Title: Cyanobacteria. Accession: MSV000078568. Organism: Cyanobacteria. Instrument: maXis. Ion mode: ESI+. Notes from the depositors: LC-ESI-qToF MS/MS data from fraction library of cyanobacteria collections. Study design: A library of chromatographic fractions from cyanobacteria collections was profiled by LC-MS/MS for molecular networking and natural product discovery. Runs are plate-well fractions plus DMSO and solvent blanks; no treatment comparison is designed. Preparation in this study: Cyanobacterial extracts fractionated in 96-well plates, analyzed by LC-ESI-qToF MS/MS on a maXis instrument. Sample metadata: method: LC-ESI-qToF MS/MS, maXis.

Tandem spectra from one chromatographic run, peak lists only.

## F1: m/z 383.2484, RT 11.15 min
(89.939 6),
(146.120 5),
(160.973 4),
(189.067 7),
(201.073 5),
(217.104 8),
(231.118 7),
(259.146 12),
(283.896 5),
(315.210 9),
(317.211 6),
(342.221 100),
(343.223 29),
(344.220 44)

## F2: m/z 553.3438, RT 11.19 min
(129.989 6),
(148.992 5),
(220.090 7),
(226.955 16),
(254.279 8),
(352.898 6),
(416.254 6),
(441.214 9),
(497.278 100),
(497.386 6),
(498.282 52),
(499.288 8),
(515.280 9),
(550.589 8)

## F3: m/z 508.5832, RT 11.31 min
(191.904 3),
(226.946 5),
(256.301 4),
(270.311 3),
(298.304 3),
(302.180 6),
(310.208 3),
(328.823 3),
(441.307 4),
(463.058 3),
(506.344 3),
(506.405 3),
(506.567 8),
(508.581 100)

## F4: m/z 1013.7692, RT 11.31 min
(158.969 10),
(226.947 19),
(264.262 7),
(362.931 12),
(410.872 8),
(430.915 11),
(494.567 14),
(522.213 8),
(609.216 15),
(674.782 7),
(709.151 7),
(735.543 15),
(758.518 10),
(1013.765 100)

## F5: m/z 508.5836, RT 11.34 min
(144.071 4),
(256.264 6),
(256.300 4),
(257.265 3),
(268.293 3),
(270.318 5),
(316.809 3),
(371.158 5),
(429.887 3),
(469.669 4),
(485.953 3),
(489.808 3),
(506.559 7),
(508.583 100)

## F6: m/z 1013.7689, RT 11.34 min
(226.949 17),
(313.281 7),
(352.836 8),
(355.191 8),
(362.929 8),
(421.825 7),
(422.876 7),
(494.566 12),
(565.221 6),
(735.548 12),
(757.520 13),
(888.520 8),
(999.560 7),
(1013.762 100)

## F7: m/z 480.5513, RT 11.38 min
(107.052 6),
(140.069 6),
(162.139 5),
(206.866 4),
(242.932 4),
(254.276 5),
(256.305 4),
(289.904 4),
(373.981 4),
(439.125 4),
(441.131 7),
(441.294 6),
(442.299 4),
(480.550 100)

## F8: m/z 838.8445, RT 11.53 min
(226.952 100),
(227.955 10),
(294.938 10),
(362.926 23),
(430.917 17),
(498.901 13),
(566.889 71),
(567.897 10),
(634.878 24),
(635.889 12),
(702.862 31),
(770.842 24),
(835.730 11),
(838.834 14)

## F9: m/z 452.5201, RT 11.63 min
(182.893 3),
(187.038 5),
(189.093 3),
(214.254 3),
(216.921 3),
(226.950 9),
(229.272 3),
(248.896 3),
(261.018 3),
(367.172 3),
(377.236 3),
(385.198 3),
(449.344 6),
(452.517 100)

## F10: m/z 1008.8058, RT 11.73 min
(145.052 24),
(226.950 100),
(383.303 27),
(430.911 52),
(432.937 21),
(437.159 28),
(494.570 23),
(495.564 22),
(498.898 30),
(566.897 27),
(673.743 22),
(702.861 31),
(770.840 34),
(838.822 31)

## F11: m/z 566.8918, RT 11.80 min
(98.094 9),
(158.963 24),
(172.114 9),
(226.950 100),
(282.307 10),
(294.940 17),
(340.348 13),
(362.804 12),
(362.925 88),
(363.932 12),
(430.913 53),
(430.980 9),
(520.576 11),
(530.312 9)

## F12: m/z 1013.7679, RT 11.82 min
(227.951 5),
(362.923 10),
(404.914 4),
(438.191 5),
(490.816 5),
(494.556 7),
(538.234 4),
(565.273 5),
(735.537 12),
(757.512 9),
(757.598 5),
(880.828 4),
(915.805 5),
(1013.765 100)

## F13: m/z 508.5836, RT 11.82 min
(175.994 6),
(226.951 7),
(254.276 6),
(256.302 7),
(284.292 6),
(297.304 5),
(308.901 5),
(371.165 5),
(492.595 6),
(505.376 5),
(506.415 5),
(506.518 6),
(506.553 6),
(508.579 100)

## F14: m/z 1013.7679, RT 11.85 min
(158.956 8),
(226.950 16),
(327.143 6),
(328.917 6),
(441.291 6),
(735.546 6),
(736.536 11),
(757.511 12),
(774.832 7),
(832.757 6),
(844.648 7),
(875.820 6),
(964.723 8),
(1013.763 100)

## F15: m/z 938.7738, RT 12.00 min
(158.965 22),
(226.951 100),
(243.936 14),
(277.175 12),
(294.939 12),
(318.220 10),
(362.922 14),
(363.928 14),
(430.917 21),
(498.900 16),
(523.613 13),
(566.891 12),
(702.857 13),
(770.852 17)

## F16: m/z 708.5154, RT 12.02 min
(226.950 7),
(384.143 7),
(439.203 29),
(440.201 8),
(495.265 85),
(496.265 38),
(551.328 47),
(552.333 28),
(607.395 12),
(663.456 100),
(664.455 30),
(665.450 12),
(705.463 9),
(708.511 64)

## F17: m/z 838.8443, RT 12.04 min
(158.964 22),
(176.139 13),
(226.951 100),
(320.862 8),
(362.924 16),
(430.916 17),
(498.900 13),
(566.888 21),
(686.044 8),
(702.379 8),
(702.867 24),
(704.853 8),
(770.864 14),
(836.752 8)

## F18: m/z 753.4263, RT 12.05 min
(158.965 6),
(184.882 5),
(226.952 16),
(510.565 5),
(681.537 5),
(685.432 100),
(686.436 56),
(687.444 18),
(688.431 8),
(692.414 6),
(710.368 5),
(727.468 7),
(750.504 6),
(751.603 7)

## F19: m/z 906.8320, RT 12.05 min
(158.966 20),
(226.950 100),
(249.153 18),
(362.924 21),
(431.907 16),
(538.248 22),
(566.879 28),
(625.262 24),
(634.869 22),
(702.863 41),
(770.844 24),
(885.535 17),
(903.549 40),
(904.572 23)

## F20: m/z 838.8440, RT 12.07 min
(158.964 19),
(173.077 12),
(175.118 9),
(224.201 7),
(226.950 100),
(227.951 9),
(362.923 21),
(430.913 15),
(498.900 11),
(566.888 27),
(634.878 8),
(702.864 22),
(703.864 11),
(770.848 7)

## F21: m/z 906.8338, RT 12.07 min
(158.962 26),
(226.951 100),
(245.093 18),
(362.920 36),
(430.914 19),
(565.238 17),
(566.886 20),
(626.261 24),
(634.875 39),
(685.438 17),
(702.868 24),
(770.852 25),
(903.565 38),
(904.567 39)

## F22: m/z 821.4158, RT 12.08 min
(157.098 6),
(158.090 5),
(161.084 6),
(161.107 10),
(162.905 6),
(163.124 5),
(198.976 6),
(226.949 21),
(495.263 6),
(566.880 6),
(685.431 100),
(686.436 36),
(687.433 9),
(703.428 8)

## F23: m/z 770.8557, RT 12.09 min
(107.075 10),
(108.080 21),
(158.963 34),
(226.950 100),
(227.953 9),
(240.858 9),
(362.927 33),
(430.913 34),
(431.931 12),
(498.899 32),
(499.899 15),
(566.881 13),
(567.887 12),
(634.877 12)

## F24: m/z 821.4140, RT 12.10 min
(161.106 13),
(162.126 9),
(164.146 9),
(226.951 13),
(234.080 8),
(270.985 9),
(362.929 12),
(430.910 22),
(438.292 10),
(488.337 9),
(586.185 9),
(685.434 100),
(686.439 28),
(687.437 16)

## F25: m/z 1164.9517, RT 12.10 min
(158.970 6),
(226.953 17),
(294.945 6),
(356.343 6),
(362.930 11),
(496.573 7),
(498.899 9),
(502.494 9),
(685.436 100),
(686.438 56),
(687.438 9),
(687.497 7),
(1024.791 6),
(1164.936 14)

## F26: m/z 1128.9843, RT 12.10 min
(158.959 7),
(226.950 6),
(293.961 5),
(362.927 6),
(430.908 7),
(462.841 5),
(466.533 100),
(467.538 33),
(468.547 17),
(646.332 5),
(685.424 5),
(768.998 5),
(770.853 6),
(1128.988 5)

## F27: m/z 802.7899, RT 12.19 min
(136.115 14),
(146.117 17),
(158.966 22),
(226.951 100),
(277.154 11),
(301.220 10),
(362.922 26),
(363.918 11),
(430.913 23),
(431.928 10),
(468.971 9),
(498.901 11),
(566.880 21),
(800.438 11)

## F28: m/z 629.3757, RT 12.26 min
(164.056 10),
(226.951 34),
(230.124 9),
(329.051 11),
(339.183 10),
(362.928 18),
(430.912 21),
(498.902 11),
(530.527 11),
(560.516 11),
(587.262 10),
(626.642 14),
(627.538 13),
(629.375 100)

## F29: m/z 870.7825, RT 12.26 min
(90.978 12),
(123.076 10),
(226.953 100),
(227.959 15),
(294.949 10),
(335.203 11),
(362.924 24),
(430.917 29),
(498.900 17),
(566.889 31),
(567.884 12),
(598.831 17),
(634.871 17),
(838.846 11)

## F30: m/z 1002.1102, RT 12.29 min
(226.950 19),
(362.926 19),
(430.920 8),
(462.946 9),
(466.529 15),
(468.543 9),
(494.425 8),
(494.566 100),
(495.565 34),
(496.569 10),
(522.591 9),
(641.276 9),
(702.857 11),
(796.768 9)

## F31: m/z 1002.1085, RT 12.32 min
(158.963 7),
(226.951 19),
(228.959 10),
(262.217 7),
(294.937 13),
(362.930 10),
(466.528 15),
(467.547 12),
(494.563 100),
(495.566 24),
(496.571 11),
(566.885 8),
(634.868 9),
(824.294 7)

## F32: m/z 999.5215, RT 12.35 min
(135.009 7),
(226.953 9),
(310.917 6),
(362.926 5),
(456.840 5),
(466.538 16),
(467.540 7),
(494.566 100),
(495.569 23),
(496.574 8),
(559.508 6),
(601.196 6),
(893.480 6),
(935.817 6)

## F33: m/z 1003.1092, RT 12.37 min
(226.951 24),
(362.924 8),
(363.935 9),
(430.913 9),
(466.535 27),
(467.551 14),
(494.566 100),
(495.570 45),
(496.572 20),
(594.207 8),
(599.298 7),
(634.888 8),
(702.864 9),
(872.520 7)

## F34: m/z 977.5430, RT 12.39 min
(226.950 100),
(362.926 56),
(466.532 72),
(467.537 47),
(555.241 32),
(593.209 37),
(631.252 41),
(632.260 23),
(770.846 28),
(871.510 34),
(872.512 31),
(909.553 46),
(931.532 59),
(933.527 24)

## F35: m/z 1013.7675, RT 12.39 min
(200.951 16),
(226.952 31),
(294.937 15),
(362.927 10),
(430.910 12),
(494.564 13),
(502.508 14),
(508.542 20),
(508.586 21),
(566.895 11),
(909.549 11),
(910.555 13),
(915.329 17),
(1013.764 100)

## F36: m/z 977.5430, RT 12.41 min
(226.950 54),
(362.928 42),
(430.910 31),
(466.532 100),
(467.538 42),
(468.537 21),
(593.211 27),
(631.251 26),
(702.861 32),
(770.848 19),
(909.549 51),
(910.552 35),
(931.529 67),
(932.534 32)

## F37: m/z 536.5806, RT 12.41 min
(130.123 10),
(226.946 9),
(242.921 12),
(268.297 11),
(282.309 9),
(284.297 17),
(326.319 12),
(355.374 10),
(421.966 9),
(488.222 10),
(489.821 11),
(494.522 9),
(534.334 10),
(536.575 100)

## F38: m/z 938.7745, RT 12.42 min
(158.963 25),
(226.952 100),
(277.142 14),
(362.924 34),
(422.895 12),
(430.910 30),
(522.596 18),
(537.218 16),
(566.887 19),
(702.849 12),
(702.884 15),
(770.868 21),
(838.821 13),
(906.845 14)

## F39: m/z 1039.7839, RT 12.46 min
(158.966 15),
(226.950 83),
(294.937 42),
(362.927 51),
(430.912 26),
(431.924 17),
(494.572 13),
(508.553 13),
(530.528 39),
(531.530 13),
(566.894 17),
(770.853 15),
(906.835 15),
(1039.780 100)

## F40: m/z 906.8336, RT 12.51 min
(226.953 75),
(362.925 23),
(537.227 67),
(538.233 37),
(555.235 71),
(556.235 23),
(581.216 63),
(582.225 22),
(587.261 34),
(588.269 18),
(613.242 49),
(631.253 100),
(632.258 35),
(634.875 22)

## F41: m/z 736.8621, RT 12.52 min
(158.962 15),
(226.952 100),
(362.927 35),
(420.868 14),
(430.915 39),
(430.964 15),
(498.900 10),
(522.605 9),
(566.888 11),
(636.832 10),
(643.078 11),
(651.128 11),
(679.583 10),
(702.876 11)
